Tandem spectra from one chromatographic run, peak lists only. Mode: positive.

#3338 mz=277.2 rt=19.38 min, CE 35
# 30-100%
261.2
# 5-30%
114.0	115.1	218.2	219.2
# 0-5%
116.2	147.0	148.1	217.4	236.2

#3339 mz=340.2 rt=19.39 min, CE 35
# 30-100%
249.0
# 5-30%
294.0	304.8	322.2
# 0-5%
105.0	208.1	231.1	266.2	266.8	284.1	295.2	303.8	321.5	323.0

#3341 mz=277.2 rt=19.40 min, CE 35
# 30-100%
260.2
# 5-30%
114.1	115.1	217.2	218.2	261.2
# 0-5%
147.0	219.2	235.1

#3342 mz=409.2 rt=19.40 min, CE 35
# 30-100%
360.2	392.2
# 5-30%
361.3	377.2
# 0-5%
154.2	303.2	327.4	328.3	330.2	362.2	364.2	375.3

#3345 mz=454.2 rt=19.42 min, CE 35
# 30-100%
313.2	329.2	377.0	409.3	436.3
# 5-30%
292.1	359.2	361.2	383.2	391.2	393.3	395.3	400.9	408.5	418.1	419.1	422.2	435.5	437.2	444.9
# 0-5%
206.1	445.6

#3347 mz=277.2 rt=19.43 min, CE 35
# 30-100%
260.2
# 5-30%
114.1	115.0	217.2	218.2	235.2	261.2
# 0-5%
147.1	174.2	219.2	231.1	236.2	258.2

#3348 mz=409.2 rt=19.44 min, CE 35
# 30-100%
360.1	392.2
# 5-30%
303.2	361.2	362.2	377.2	391.6
# 0-5%
154.1	328.2	330.2	364.3

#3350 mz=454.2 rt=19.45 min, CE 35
# 30-100%
409.2	422.3	436.2
# 5-30%
292.3	313.2	329.2	361.2	364.2	372.7	376.4	377.1	391.2	393.4	395.3	408.3	410.2	418.0	418.8	437.2	444.7
# 0-5%
431.0	437.8

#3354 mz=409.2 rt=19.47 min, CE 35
# 30-100%
360.1	392.2
# 5-30%
303.3	361.3	362.3	377.2	391.2
# 0-5%
154.2	185.2	212.2	247.1	327.2	328.3	330.2	364.2	375.2

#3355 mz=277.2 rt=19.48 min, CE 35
# 30-100%
260.2
# 5-30%
114.1	115.1	217.2	218.3	235.2
# 0-5%
147.0	174.1

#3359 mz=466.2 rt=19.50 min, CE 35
# 30-100%
345.0	434.2
# 5-30%
232.1	303.3	313.2	335.2	447.2
# 0-5%
171.2	200.1	304.3	336.3	346.0	403.2	419.2	420.1	421.2	429.2	431.0	435.3	446.4	448.2	449.2

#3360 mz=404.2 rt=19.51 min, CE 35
# 30-100%
225.1	359.3
# 5-30%
207.2	227.2	245.2	289.1	317.2	360.3	385.3	386.4
# 0-5%
180.1	185.0	241.2	242.1	271.2	290.2	299.0	338.1	341.3	387.3	388.4	394.7

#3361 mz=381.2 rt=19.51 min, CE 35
# 30-100%
337.2	345.2	362.5	363.1
# 5-30%
173.1	219.2	249.0	268.3	321.3	335.0	336.2	349.2	352.9	364.3	372.0
# 0-5%
231.1	260.3	294.9	299.2	317.1	327.2	373.0

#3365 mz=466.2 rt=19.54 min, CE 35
# 30-100%
345.0	434.1
# 5-30%
232.2	303.2	313.1	335.1	346.2	447.3
# 0-5%
171.2	200.0	304.3	314.2	336.3	413.2	419.1	421.2	429.2	430.9	435.2	446.6	448.3	449.2

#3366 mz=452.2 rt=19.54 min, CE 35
# 30-100%
389.2	417.0	434.3	435.1
# 5-30%
209.2	227.1	245.0	249.0	277.1	331.1	367.5	371.0	398.2	399.0	406.2	408.2	414.8	416.3	420.3	433.7	436.6	443.3

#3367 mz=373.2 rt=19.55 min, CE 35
# 30-100%
211.2	355.2
# 5-30%
253.2	259.4	280.3	289.2	326.7	327.3	328.2	329.2	337.2	354.3	363.7
# 0-5%
129.0	147.1	260.2	313.3	314.7	319.2	344.9	356.2	361.6

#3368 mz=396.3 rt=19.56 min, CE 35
# 30-100%
171.2	188.9
# 5-30%
141.2	153.1	333.1	350.3	351.0	361.1	378.2
# 0-5%
113.1	135.2	256.2	257.2	342.3	360.1	364.1	376.9	379.3	386.9

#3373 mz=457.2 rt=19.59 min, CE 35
# 30-100%
413.3
# 5-30%
371.3	439.2
# 0-5%
209.2	245.2	289.2	353.2	395.3

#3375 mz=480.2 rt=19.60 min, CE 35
# 30-100%
151.1	435.2	462.3
# 5-30%
249.1	353.4	354.3	381.2	399.0	416.4	417.2	434.1	436.2	448.2	450.3	461.3
# 0-5%
169.0	248.5	259.0	277.2	288.9	363.1	470.6

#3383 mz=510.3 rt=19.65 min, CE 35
# 30-100%
209.2	475.1
# 5-30%
377.2	403.2	421.0	438.6	439.2	457.2	491.3
# 0-5%
151.2	167.2	227.0	249.0	378.2	379.3	456.5	465.1	467.3	473.4	474.3	492.3	493.3

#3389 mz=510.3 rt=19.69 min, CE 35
# 30-100%
209.2	377.2	475.0
# 5-30%
378.2	403.2	421.0	438.5	439.2	456.6	457.2	474.3	491.2	492.3
# 0-5%
167.1	227.2	302.3	379.3	465.1	467.3	473.2	490.5	493.4

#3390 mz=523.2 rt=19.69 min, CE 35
# 30-100%
491.2
# 5-30%
352.0
# 0-5%
307.2	320.2	391.2	459.2	474.3	505.2

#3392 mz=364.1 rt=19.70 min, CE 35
# 30-100%
311.0	329.0
# 5-30%
123.0	147.0	189.1	207.1	293.1	328.4	346.2
# 0-5%
135.1	161.1	195.1	225.0	231.1	246.9	248.1	249.1	265.1	266.2	299.2	345.3	347.1

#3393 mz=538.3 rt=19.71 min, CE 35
# 30-100%
209.1	353.1	520.2
# 5-30%
191.3	227.1	317.3	403.1	412.3	416.0	421.1	439.1	456.7	457.3	475.2	476.2	492.1	493.1	494.2	506.2	521.1	529.1
# 0-5%
474.4

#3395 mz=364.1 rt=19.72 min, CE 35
# 30-100%
311.0	329.0
# 5-30%
123.1	135.1	147.1	189.0	207.1	293.0	312.2
# 0-5%
161.0	225.1	231.0	247.0	248.2	249.1	265.1	266.2	280.9	299.0	330.1	345.3	346.3

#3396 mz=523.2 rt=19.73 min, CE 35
# 30-100%
491.1
# 5-30%
352.2
# 0-5%
307.3	320.2	391.3	459.2	474.1	505.3

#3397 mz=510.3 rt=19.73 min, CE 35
# 30-100%
209.2	377.2	378.2	475.1	491.3	492.2
# 5-30%
346.0	348.5	421.2	439.0	447.2	449.4	450.4	457.0	464.1	465.2	473.1	474.3	478.0	493.1	500.0	500.9

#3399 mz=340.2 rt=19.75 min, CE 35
# 30-100%
249.0	322.8
# 5-30%
231.1	322.1
# 0-5%
145.0	247.5	266.1	295.2	304.8

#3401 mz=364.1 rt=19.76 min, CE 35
# 30-100%
311.1	328.9
# 5-30%
123.0	207.1	293.0	312.1	330.0
# 0-5%
135.1	147.1	161.1	189.1	225.1	231.2	247.1	248.1	249.1	265.2	266.2	281.1	294.1	299.0	346.9

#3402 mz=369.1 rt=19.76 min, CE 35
# 30-100%
325.2
# 5-30%
283.2
# 0-5%
227.1	243.2	271.2	287.2	307.3	351.2	353.5	359.2

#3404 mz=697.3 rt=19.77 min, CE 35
# 30-100%
301.3	319.2	337.1	363.3	665.2
# 5-30%
259.3	295.2	327.3	331.2	345.3	361.2	472.2	490.1	647.3	648.3	661.2	679.3	680.3
# 0-5%
208.2	312.2	344.2	678.7

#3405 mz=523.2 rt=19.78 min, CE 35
# 30-100%
491.2
# 5-30%
352.1	459.2
# 0-5%
307.3	320.3	391.3	474.2	505.2

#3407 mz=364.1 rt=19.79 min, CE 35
# 30-100%
311.1	329.0
# 5-30%
123.1	207.1	293.0	312.1	328.4
# 0-5%
135.0	147.2	161.1	189.0	225.1	231.1	247.1	248.2	249.1	265.1	266.1	299.1	329.9	346.4	347.2

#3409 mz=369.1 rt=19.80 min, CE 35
# 30-100%
325.1
# 0-5%
227.0	243.1	271.1	283.2	287.2	307.2	351.2	353.3	359.4

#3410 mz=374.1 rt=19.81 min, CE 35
# 30-100%
177.1	195.1
# 5-30%
212.1
# 0-5%
145.2	180.2	211.3	339.0	356.5

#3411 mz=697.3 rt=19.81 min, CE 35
# 30-100%
319.2	337.1	363.3
# 5-30%
259.3	301.2	327.3	331.3	344.1	345.3	361.2	472.2	490.1	647.3	648.3	661.2	665.4	679.2	680.4
# 0-5%
295.2	312.2	313.2	335.1

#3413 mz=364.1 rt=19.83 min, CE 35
# 30-100%
311.1	329.0
# 5-30%
123.0	207.2	293.1	312.1	328.3
# 0-5%
135.0	147.2	161.2	189.1	225.2	231.0	246.9	248.2	249.1	265.1	266.2	281.2	319.2	330.1	347.0

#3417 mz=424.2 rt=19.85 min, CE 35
# 30-100%
293.2	303.2	361.2	364.2	378.3	379.2	380.3	405.3	406.2
# 5-30%
181.3	197.0	198.1	199.1	245.2	294.2	297.2	359.2	360.1	377.6	389.2	407.2	415.2

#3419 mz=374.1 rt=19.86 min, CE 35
# 30-100%
177.1	195.1
# 5-30%
196.2	211.9	338.9
# 0-5%
145.1	178.1	180.2	331.2	356.4

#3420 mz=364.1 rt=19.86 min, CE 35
# 30-100%
311.1	329.1
# 5-30%
123.1	147.1	207.1	293.1	328.4
# 0-5%
135.1	161.0	189.1	225.1	231.1	247.0	248.1	249.1	251.1	265.1	266.1	281.0	283.0	346.3	347.1

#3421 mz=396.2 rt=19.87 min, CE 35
# 30-100%
113.1	171.2	189.1	350.9
# 5-30%
141.2	153.1	188.5	224.1	333.3	355.1	360.7	363.2	364.2	372.8	377.4	378.3	379.0
# 0-5%
201.1	233.1	234.1	376.5	386.4

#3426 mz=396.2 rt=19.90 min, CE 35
# 30-100%
171.1	189.1	351.2	355.0	378.1	378.9
# 5-30%
113.1	141.0	153.3	224.0	333.2	350.5	360.4	361.2	363.2	364.3	372.8	377.3	386.6
# 0-5%
208.2	213.1	225.1

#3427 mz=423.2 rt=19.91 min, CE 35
# 30-100%
197.1	293.3	405.2
# 5-30%
179.0	198.2	275.0	359.0	377.0	378.1	379.2	404.0	413.7
# 0-5%
137.1	180.1	215.1	276.3	284.0	297.2	337.3	358.2	360.1	390.3

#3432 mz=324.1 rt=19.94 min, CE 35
# 30-100%
259.6	260.7	305.2	306.2
# 5-30%
121.1	153.2	185.1	206.1	222.3	251.9	253.5	273.3	274.1	279.3	281.4	283.1	288.4	292.2	307.3	309.2	313.7	324.5

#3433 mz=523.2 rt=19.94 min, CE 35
# 30-100%
352.1	491.1
# 5-30%
270.2	320.2
# 0-5%
222.3	340.3	349.3	370.2	381.1	459.2	505.3

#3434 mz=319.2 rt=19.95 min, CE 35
# 30-100%
302.0
# 5-30%
301.4
# 0-5%
273.3	284.2	300.8

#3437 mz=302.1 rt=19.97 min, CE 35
# 30-100%
140.0	162.9	284.1
# 5-30%
127.0	145.0	182.1	206.1	248.1	266.1	283.5
# 0-5%
97.1	109.1	122.1	236.2	257.2	265.4	281.4	285.2

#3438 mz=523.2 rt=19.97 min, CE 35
# 30-100%
352.1	491.2
# 5-30%
270.2	320.2
# 0-5%
222.3	340.2	349.3	370.2	381.2	459.2

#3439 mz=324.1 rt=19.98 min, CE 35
# 30-100%
259.8	260.8
# 5-30%
109.1	185.4	233.4	253.4	263.5	264.2	273.4	277.6	278.4	279.3	281.3	283.1	287.7	292.3	301.6	305.3	306.2	307.2	308.5	314.9

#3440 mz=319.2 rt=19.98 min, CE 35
# 30-100%
301.4	302.0
# 0-5%
284.3

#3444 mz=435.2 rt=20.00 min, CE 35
# 30-100%
227.2	303.2
# 5-30%
191.1	209.1	228.2	403.3	417.2
# 0-5%
145.2	167.2	192.2	210.2	272.3	273.1	309.1	310.2	353.3	371.2	389.2	390.4	391.2	399.3	416.5

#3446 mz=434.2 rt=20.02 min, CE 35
# 30-100%
227.1
# 5-30%
191.1	209.1	273.2	303.3	309.0	416.3	416.9
# 0-5%
129.0	145.1	149.2	164.1	167.2	175.1	254.9	271.2	272.4	352.6	353.3	371.2	372.3	389.1

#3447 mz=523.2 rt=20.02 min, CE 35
# 30-100%
352.2	491.2
# 5-30%
270.2	320.2
# 0-5%
222.3	285.1	349.2	370.2	381.1	459.3	477.1	505.3

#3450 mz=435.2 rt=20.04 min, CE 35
# 30-100%
227.2	303.2	417.0
# 5-30%
164.1	191.1	209.2	228.3	254.9	273.0	273.9	309.0	310.2	371.2	372.3	389.1	391.2	399.1	416.0	418.0
# 0-5%
192.2	210.2	307.1

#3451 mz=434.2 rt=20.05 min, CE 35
# 30-100%
227.2	309.2	416.7
# 5-30%
129.1	164.1	191.1	209.2	255.0	272.9	303.3	308.5	372.3
# 0-5%
145.1	147.1	165.0	175.2	254.1	271.3	288.1	353.2	371.3	389.2

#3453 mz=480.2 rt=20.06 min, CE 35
# 30-100%
151.1	249.0	417.0	434.9
# 5-30%
169.0	231.0	381.1	399.2	462.3
# 0-5%
167.1	212.9	233.2	267.0	277.1	335.4	363.3	426.3	436.2	444.3	448.3	461.5	463.4

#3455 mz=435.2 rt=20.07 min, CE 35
# 30-100%
272.9	309.0	417.0
# 5-30%
129.0	164.1	165.0	209.2	227.1	254.8	288.1	303.2	310.0	363.1	372.3	399.0	416.1
# 0-5%
147.0	175.2	243.1	249.1	271.9	417.9

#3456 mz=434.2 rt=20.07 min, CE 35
# 30-100%
227.2	273.2	309.1	416.9
# 5-30%
129.1	147.2	164.0	164.9	191.1	209.2	254.3	255.1	272.4	288.0	303.2	308.3	416.3
# 0-5%
225.0	242.9	290.8	372.4	398.9

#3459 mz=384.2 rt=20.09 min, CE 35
# 30-100%
366.9
# 5-30%
249.0	317.1	335.1	365.4	366.2
# 0-5%
205.1	266.7	316.5	334.5	338.2	339.3	340.4	349.0

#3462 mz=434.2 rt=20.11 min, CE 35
# 30-100%
273.0	309.0	310.2	416.9
# 5-30%
128.9	147.0	164.1	164.9	209.2	227.2	254.2	254.9	256.0	272.2	274.1	288.1	289.2	303.3	308.3	389.3	399.1	418.0

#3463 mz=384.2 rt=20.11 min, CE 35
# 30-100%
366.8
# 5-30%
249.1	317.0	335.0	365.6
# 0-5%
248.4	266.7	321.3	334.3	338.2	339.2	348.3	349.1	367.9

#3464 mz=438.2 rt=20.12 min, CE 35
# 30-100%
317.2	318.1	384.2	393.2	420.1
# 5-30%
275.3	276.2	281.2	282.1	293.3	299.2	300.1	324.3	341.2	342.2	366.1	372.2	383.2	392.0	401.1	402.2	419.1

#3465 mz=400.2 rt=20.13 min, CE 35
# 30-100%
251.1	295.0
# 5-30%
145.0	163.0	217.0	241.1	250.4	258.6	259.2	277.1	346.7	381.4	382.6
# 0-5%
127.1	151.1	221.0	223.1	231.2	268.2	355.2	363.2	364.1

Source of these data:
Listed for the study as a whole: Medicago truncatula, blank sample
MS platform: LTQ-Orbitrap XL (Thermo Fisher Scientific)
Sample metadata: tissue: shoot; treatment: Unlabeled; cultivar: Jemalong A17; organism: Medicago truncatula
Data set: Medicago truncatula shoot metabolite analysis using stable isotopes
